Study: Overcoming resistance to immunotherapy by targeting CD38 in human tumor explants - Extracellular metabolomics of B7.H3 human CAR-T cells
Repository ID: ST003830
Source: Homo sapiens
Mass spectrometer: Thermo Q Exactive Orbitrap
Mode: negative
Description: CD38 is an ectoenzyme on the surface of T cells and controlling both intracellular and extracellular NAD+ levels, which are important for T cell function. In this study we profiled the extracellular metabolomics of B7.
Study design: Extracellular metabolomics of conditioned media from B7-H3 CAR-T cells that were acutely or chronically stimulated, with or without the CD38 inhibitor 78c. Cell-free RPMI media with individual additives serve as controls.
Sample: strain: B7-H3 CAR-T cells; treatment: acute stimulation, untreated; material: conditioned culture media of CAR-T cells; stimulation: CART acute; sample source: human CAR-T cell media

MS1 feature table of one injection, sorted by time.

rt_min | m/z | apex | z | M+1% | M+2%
0.07 | 137.940 | 7.7e5 | - | - | -
0.19 | 106.041 | 1.8e6 | - | - | -
0.19 | 232.924 | 1.1e6 | - | - | -
0.19 | 145.052 | 8.5e5 | - | - | -
0.19 | 132.056 | 7.9e5 | - | - | -
0.19 | 131.036 | 7.9e5 | - | - | -
0.19 | 154.947 | 7.1e5 | - | - | -
0.19 | 148.051 | 5.8e5 | - | - | -
0.19 | 163.062 | 5.4e5 | - | - | -
0.19 | 121.052 | 5.3e5 | - | - | -
0.19 | 133.052 | 4.9e5 | - | - | -
0.19 | 157.052 | 4.5e5 | - | - | -
0.19 | 194.939 | 4.4e5 | - | - | -
0.19 | 171.067 | 4.2e5 | - | - | -
0.19 | 292.891 | 4.0e5 | - | - | -
0.19 | 370.869 | 3.7e5 | - | - | -
0.19 | 118.041 | 3.7e5 | - | - | -
0.19 | 175.062 | 3.6e5 | - | - | -
0.19 | 119.025 | 3.1e5 | - | - | -
0.19 | 159.067 | 3.1e5 | - | - | -
0.19 | 130.041 | 2.9e5 | - | - | -
0.19 | 202.073 | 2.9e5 | - | - | -
0.43 | 83.025 | 4.8e5 | - | - | -
0.45 | 107.036 | 2.6e6 | 1 | 4 | -
0.45 | 145.052 | 1.2e6 | - | - | -
0.45 | 122.036 | 1.1e6 | 1 | 5 | -
0.45 | 131.036 | 9.7e5 | - | - | -
0.45 | 132.056 | 8.3e5 | - | - | -
0.45 | 121.052 | 8.3e5 | - | - | -
0.45 | 232.924 | 8.1e5 | - | - | -
0.45 | 163.062 | 7.5e5 | - | - | -
0.45 | 136.051 | 6.8e5 | - | - | -
0.45 | 148.051 | 6.5e5 | - | - | -
0.45 | 108.020 | 6.1e5 | - | - | -
0.45 | 175.062 | 5.5e5 | - | - | -
0.45 | 171.067 | 5.1e5 | - | - | -
0.45 | 133.052 | 4.6e5 | - | - | -
0.45 | 161.047 | 3.8e5 | - | - | -
0.45 | 159.067 | 3.8e5 | - | - | -
0.45 | 118.041 | 3.4e5 | - | - | -
0.45 | 187.062 | 3.3e5 | - | - | -
0.45 | 202.073 | 3.2e5 | - | - | -
0.45 | 125.035 | 3.0e5 | - | - | -
0.45 | 186.078 | 3.0e5 | - | - | -
0.45 | 149.047 | 3.0e5 | - | - | -
0.45 | 189.078 | 3.0e5 | - | - | -
0.45 | 150.031 | 2.9e5 | - | - | -
0.47 | 95.980 | 8.8e5 | - | - | -
0.64 | 272.883 | 1.2e6 | - | - | -
0.86 | 232.924 | 1.7e6 | - | - | -
0.86 | 145.052 | 1.4e6 | - | - | -
0.86 | 132.056 | 1.1e6 | - | - | -
0.86 | 109.040 | 1.0e6 | - | - | -
0.86 | 121.052 | 9.8e5 | - | - | -
0.86 | 163.062 | 8.6e5 | - | - | -
0.86 | 136.051 | 7.5e5 | - | - | -
0.86 | 148.051 | 7.3e5 | - | - | -
0.86 | 108.020 | 6.3e5 | - | - | -
0.86 | 171.067 | 5.7e5 | - | - | -
0.86 | 133.052 | 5.4e5 | - | - | -
0.86 | 310.902 | 5.0e5 | - | - | -
0.86 | 159.067 | 5.0e5 | - | - | -
0.86 | 194.939 | 4.8e5 | - | - | -
0.86 | 175.062 | 4.7e5 | - | - | -
0.86 | 370.869 | 4.6e5 | - | - | -
0.86 | 149.047 | 3.7e5 | - | - | -
0.86 | 92.025 | 3.6e5 | - | - | -
0.86 | 292.891 | 3.4e5 | - | - | -
0.86 | 173.957 | 3.3e5 | - | - | -
0.86 | 120.056 | 3.3e5 | - | - | -
0.86 | 189.078 | 3.2e5 | - | - | -
0.86 | 147.067 | 3.2e5 | - | - | -
0.86 | 202.073 | 3.2e5 | - | - | -
0.86 | 150.067 | 3.2e5 | - | - | -
0.86 | 162.067 | 3.2e5 | - | - | -
0.86 | 125.035 | 3.1e5 | - | - | -
0.86 | 177.078 | 2.9e5 | - | - | -
0.86 | 187.062 | 2.8e5 | - | - | -
0.96 | 132.056 | 4.3e5 | - | - | -
1.14 | 166.054 | 1.7e6 | - | - | -
1.24 | 131.036 | 1.3e6 | - | - | -
1.24 | 145.052 | 1.2e6 | - | - | -
1.24 | 132.057 | 1.1e6 | - | - | -
1.24 | 121.052 | 8.9e5 | - | - | -
1.24 | 122.036 | 8.3e5 | - | - | -
1.24 | 232.924 | 8.1e5 | - | - | -
1.24 | 163.062 | 7.5e5 | - | - | -
1.24 | 148.051 | 7.1e5 | - | - | -
1.24 | 118.041 | 6.4e5 | - | - | -
1.24 | 133.052 | 6.3e5 | - | - | -
1.24 | 171.067 | 5.3e5 | - | - | -
1.24 | 157.052 | 5.3e5 | - | - | -
1.24 | 136.051 | 5.1e5 | - | - | -
1.24 | 175.062 | 4.8e5 | - | - | -
1.24 | 159.067 | 3.9e5 | - | - | -
1.24 | 130.041 | 3.8e5 | - | - | -
1.24 | 147.067 | 3.6e5 | - | - | -
1.24 | 186.078 | 3.4e5 | - | - | -
1.24 | 189.078 | 3.1e5 | - | - | -
1.24 | 187.062 | 3.0e5 | - | - | -
